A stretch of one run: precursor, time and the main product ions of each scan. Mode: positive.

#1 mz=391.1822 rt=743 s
355.896: 47
302.096: 68
285.985: 15
262.329: 16
257.002: 32
243.916: 18
226.931: 18
210.983: 25
200.009: 23
199.147: 46
190.989: 109
183.938: 15
173.957: 13
173.053: 84
148.947: 1000
128.045: 140
70.940: 56
56.966: 58

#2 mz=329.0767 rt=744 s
329.079: 167
268.980: 125
232.823: 89
231.987: 126
230.894: 129
224.899: 98
216.968: 72
214.918: 129
214.012: 147
213.177: 274
203.887: 90
189.955: 82
187.930: 75
186.058: 129
183.996: 158
139.902: 73
98.909: 1000
69.965: 109

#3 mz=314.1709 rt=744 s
299.905: 260
282.017: 322
237.996: 227
217.061: 1000
208.057: 133
198.991: 98
197.041: 301
194.992: 333
179.003: 205
173.006: 87
171.143: 143
154.099: 203
149.977: 370
148.991: 419
101.052: 96
91.982: 510
90.940: 945
69.917: 643

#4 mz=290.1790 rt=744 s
272.057: 125
199.041: 114
195.158: 124
191.184: 159
145.121: 121
144.135: 163
143.091: 1000
141.916: 181
134.110: 194
129.080: 658
127.987: 814
119.933: 125
116.125: 158
86.051: 805
84.068: 172
74.993: 119
73.930: 178
71.991: 303

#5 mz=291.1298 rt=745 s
246.029: 438
228.034: 173
210.079: 91
175.965: 509
158.960: 424
157.926: 423
139.988: 40
133.939: 211
133.035: 146
130.957: 175
129.991: 63
116.003: 991
115.026: 258
112.948: 96
111.959: 111
87.994: 304
72.025: 48
69.925: 1000

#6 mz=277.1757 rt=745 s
259.085: 356
235.134: 163
217.049: 113
215.089: 282
205.016: 122
200.010: 191
190.031: 139
175.078: 143
172.140: 904
158.197: 137
157.056: 174
147.894: 930
144.024: 131
130.081: 1000
116.104: 534
111.930: 132
88.048: 499
69.919: 494

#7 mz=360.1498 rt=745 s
324.009: 39
299.998: 83
282.008: 54
268.177: 51
256.725: 75
220.879: 55
162.805: 371
148.928: 44
145.019: 625
144.022: 66
126.912: 599
109.005: 41
104.897: 149
96.956: 252
90.889: 527
84.962: 1000
72.908: 65
68.964: 87

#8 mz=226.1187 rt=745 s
208.961: 99
208.039: 275
194.124: 1000
182.210: 104
180.134: 393
166.910: 169
149.052: 93
144.185: 92
134.112: 88
125.877: 174
124.088: 84
122.997: 543
114.033: 156
110.044: 141
85.052: 183
82.989: 864
69.948: 95
67.898: 233

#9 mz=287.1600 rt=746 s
269.076: 41
255.109: 25
241.134: 24
227.153: 21
218.880: 24
200.768: 32
194.923: 32
172.979: 48
170.025: 146
143.119: 82
127.979: 1000
111.076: 87
84.979: 22
83.930: 106
82.956: 33
69.993: 86
68.969: 27
57.020: 22

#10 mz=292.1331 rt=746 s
247.156: 631
229.131: 354
210.997: 155
199.984: 195
176.936: 374
176.025: 443
159.988: 280
158.947: 548
157.956: 339
153.896: 151
133.916: 349
117.092: 657
115.950: 1000
113.019: 208
111.980: 187
87.919: 381
70.924: 544
69.952: 839

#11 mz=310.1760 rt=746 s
292.038: 24
237.054: 15
213.922: 18
213.087: 1000
204.959: 35
204.252: 16
202.828: 17
194.867: 36
193.007: 20
167.047: 34
154.024: 15
147.072: 14
136.931: 14
125.946: 121
116.064: 101
98.023: 106
96.902: 15
69.904: 396

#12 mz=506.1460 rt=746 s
376.016: 44
369.713: 41
316.303: 33
308.987: 48
284.183: 46
227.081: 49
204.958: 760
203.896: 470
187.127: 602
186.034: 475
168.991: 411
167.990: 584
144.948: 277
143.958: 275
138.928: 961
137.997: 1000
127.009: 200
125.999: 184

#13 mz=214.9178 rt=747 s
198.174: 19
182.992: 18
169.101: 34
157.095: 10
150.998: 18
133.143: 11
130.056: 50
128.022: 15
123.145: 25
116.011: 1000
113.073: 14
111.916: 12
111.038: 10
97.025: 10
94.997: 15
74.075: 11
69.957: 200

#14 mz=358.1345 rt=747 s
340.024: 143
326.051: 135
287.146: 152
286.040: 400
267.988: 339
241.942: 178
161.010: 409
144.976: 268
142.961: 90
133.055: 529
126.889: 874
125.015: 97
114.986: 275
108.998: 258
99.052: 135
97.089: 464
85.025: 1000
81.097: 245

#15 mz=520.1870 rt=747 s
323.068: 119
304.965: 854
287.095: 405
240.988: 66
190.866: 87
178.860: 183
172.958: 124
162.940: 117
160.898: 209
144.926: 1000
133.098: 206
126.966: 480
124.987: 110
115.100: 172
109.137: 92
96.959: 304
84.984: 633
80.953: 72

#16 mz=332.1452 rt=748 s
297.059: 148
286.146: 57
255.049: 137
245.093: 283
241.940: 57
227.043: 140
216.999: 480
209.127: 121
199.056: 118
196.005: 89
184.944: 595
181.068: 176
167.070: 151
157.061: 120
148.941: 105
124.977: 79
87.917: 49
69.957: 1000

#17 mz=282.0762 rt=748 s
256.206: 63
254.152: 60
236.127: 68
223.041: 106
220.909: 54
212.999: 206
207.967: 1000
206.958: 47
196.862: 317
194.889: 740
181.026: 57
178.934: 487
168.896: 35
166.891: 219
154.008: 240
148.921: 169
134.178: 85
60.006: 35

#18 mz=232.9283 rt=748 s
215.105: 553
197.045: 186
191.232: 236
190.023: 182
186.959: 481
175.049: 170
172.975: 999
169.087: 272
158.825: 544
155.070: 273
141.012: 259
130.986: 236
130.021: 1000
120.035: 751
101.930: 805
95.040: 299
85.995: 687
84.906: 212

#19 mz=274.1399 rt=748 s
256.218: 20
238.943: 15
211.122: 13
203.060: 14
202.233: 23
199.109: 43
196.026: 32
188.016: 22
173.033: 1000
171.005: 167
152.988: 86
127.997: 15
127.097: 31
100.084: 17
97.999: 13
83.990: 49
73.955: 179
69.990: 769

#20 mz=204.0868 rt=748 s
187.058: 83
185.982: 103
172.085: 112
159.054: 339
157.945: 212
138.081: 274
129.064: 107
126.923: 115
123.078: 236
115.104: 121
113.936: 284
112.932: 1000
108.946: 252
98.025: 108
95.972: 108
80.973: 227
71.959: 315
69.978: 876

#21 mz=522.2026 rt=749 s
418.955: 59
401.091: 64
325.003: 23
204.075: 1000
185.934: 577
180.997: 96
167.894: 445
162.909: 332
145.009: 345
143.977: 188
137.915: 692
128.904: 18
126.995: 253
125.934: 36
108.998: 73
96.902: 46
90.968: 83
84.915: 241

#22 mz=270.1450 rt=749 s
238.207: 48
235.028: 47
223.999: 38
213.191: 154
207.184: 75
198.983: 57
173.086: 456
171.092: 44
167.187: 28
165.100: 61
155.007: 166
143.055: 47
135.098: 54
126.998: 878
112.913: 39
105.078: 35
97.130: 45
69.948: 1000

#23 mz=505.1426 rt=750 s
204.036: 601
185.902: 549
167.893: 526
143.966: 223
139.926: 11
138.044: 1000
127.043: 12
125.953: 130
109.029: 28
97.908: 28

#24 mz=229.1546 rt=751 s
115.956: 1000
86.011: 665
69.991: 288

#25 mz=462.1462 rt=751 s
429.037: 35
366.404: 12
362.144: 29
361.069: 38
359.965: 29
358.930: 1000
342.969: 38
340.950: 400
340.218: 15
324.970: 58
298.999: 21
285.130: 14
224.963: 82
222.959: 48
166.925: 70
148.937: 171
90.942: 92
72.955: 85

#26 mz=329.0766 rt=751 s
273.238: 70
257.876: 104
254.951: 76
252.943: 155
237.133: 211
232.088: 99
231.203: 295
217.138: 361
214.914: 78
213.924: 198
208.941: 132
204.899: 71
190.089: 81
150.964: 102
143.019: 72
138.983: 89
117.099: 74
98.883: 1000

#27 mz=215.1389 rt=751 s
197.003: 31
155.063: 64
150.902: 48
142.977: 26
142.170: 46
130.000: 224
115.984: 1000
112.965: 25
112.049: 34
94.986: 57
85.956: 25
83.939: 53
83.017: 40
80.951: 50
73.940: 25
71.972: 758
69.929: 353
54.919: 127

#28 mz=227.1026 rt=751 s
209.033: 152
195.080: 104
181.069: 164
150.976: 81
150.161: 85
139.049: 116
135.079: 87
131.000: 97
121.014: 108
116.913: 72
116.060: 788
96.890: 188
84.894: 183
84.072: 1000
82.881: 96
70.932: 126
70.043: 685
68.968: 104

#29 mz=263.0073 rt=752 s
234.930: 234
230.844: 82
228.133: 68
216.835: 1000
199.040: 924
182.019: 79
181.096: 261
177.113: 128
173.027: 104
170.992: 265
158.806: 542
150.811: 443
140.903: 545
132.955: 237
125.003: 355
116.034: 87
114.907: 153
69.962: 101

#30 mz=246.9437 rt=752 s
232.748: 560
218.868: 296
214.885: 374
204.830: 464
200.977: 193
195.030: 238
186.925: 857
183.128: 207
176.842: 1000
174.933: 331
173.050: 239
168.895: 302
156.854: 172
154.936: 164
141.044: 398
139.971: 271
109.998: 479
102.959: 271

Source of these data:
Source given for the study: grassland soil
Acquired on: Orbitrap Fusion
Preparation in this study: Soil extracted with water; analysed by LC-MS on an Orbitrap Fusion.
Study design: Water extract of grassland soil from a prairie biological station was analysed by LC-MS as a tutorial dataset.
Sample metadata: material: soil; setting: prairie grassland; method: Orbitrap Fusion; extract: water
Data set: Konza Prairie soil LCMS analysis
Tags: soil, metals, grassland
